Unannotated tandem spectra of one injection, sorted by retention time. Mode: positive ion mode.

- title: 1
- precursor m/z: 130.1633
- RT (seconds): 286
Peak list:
130.163:100
113.967:4
88.115:48
87.007:14
84.083:5
84.047:3
78.001:5
74.099:12
74.026:14
57.072:7
$$$$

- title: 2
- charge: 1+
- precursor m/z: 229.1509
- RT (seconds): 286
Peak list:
229.151:60
173.123:24
169.091:23
135.084:21
123.084:24
109.105:93
109.068:59
107.089:28
81.072:49
67.056:100
$$$$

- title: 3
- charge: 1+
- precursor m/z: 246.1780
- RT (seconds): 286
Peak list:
229.150:31
211.139:37
193.129:59
183.144:18
169.091:67
135.085:45
123.121:38
109.068:100
107.089:25
81.072:35
$$$$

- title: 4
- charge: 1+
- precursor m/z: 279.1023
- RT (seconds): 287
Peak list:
279.102:100
219.064:35
201.053:34
173.056:5
149.028:54
57.072:3
$$$$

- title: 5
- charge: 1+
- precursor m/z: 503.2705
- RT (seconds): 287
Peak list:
503.270:13
366.181:27
272.136:100
260.136:8
254.125:7
212.114:4
154.091:7
138.096:28
107.052:27
$$$$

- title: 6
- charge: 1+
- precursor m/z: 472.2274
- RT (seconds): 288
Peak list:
472.227:50
366.181:29
260.136:18
258.121:18
200.113:10
198.097:7
154.091:18
107.052:100
94.068:11
79.057:9
$$$$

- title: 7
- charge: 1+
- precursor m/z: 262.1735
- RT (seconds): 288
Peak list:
227.135:20
185.123:17
167.111:11
127.079:100
113.063:35
109.068:9
107.089:10
99.084:88
81.072:12
57.036:40
$$$$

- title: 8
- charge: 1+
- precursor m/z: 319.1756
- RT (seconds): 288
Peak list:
319.175:6
301.164:21
273.168:26
194.087:42
166.091:82
148.080:100
135.072:7
134.064:13
124.080:6
106.069:14
$$$$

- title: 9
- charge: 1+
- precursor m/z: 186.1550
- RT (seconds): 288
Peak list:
133.106:18
123.121:26
119.979:11
109.105:11
100.970:10
85.067:26
81.072:100
71.051:12
67.056:51
55.056:15
$$$$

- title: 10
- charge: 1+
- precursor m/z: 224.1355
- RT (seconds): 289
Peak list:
224.135:100
165.060:36
121.069:22
119.053:8
113.967:7
93.073:71
91.057:18
79.057:21
60.083:9
58.067:13
$$$$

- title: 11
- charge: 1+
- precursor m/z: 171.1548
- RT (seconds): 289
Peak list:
171.155:100
148.982:19
130.971:10
125.100:11
111.084:18
89.943:10
89.074:91
83.088:36
72.047:100
55.056:22
$$$$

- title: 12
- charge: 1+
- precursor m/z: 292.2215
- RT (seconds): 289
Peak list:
239.171:33
221.161:40
139.080:46
117.058:54
111.084:34
99.047:100
95.089:30
93.073:28
87.047:32
71.051:66
$$$$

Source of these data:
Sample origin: Mus musculus
MS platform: Q Exactive
Study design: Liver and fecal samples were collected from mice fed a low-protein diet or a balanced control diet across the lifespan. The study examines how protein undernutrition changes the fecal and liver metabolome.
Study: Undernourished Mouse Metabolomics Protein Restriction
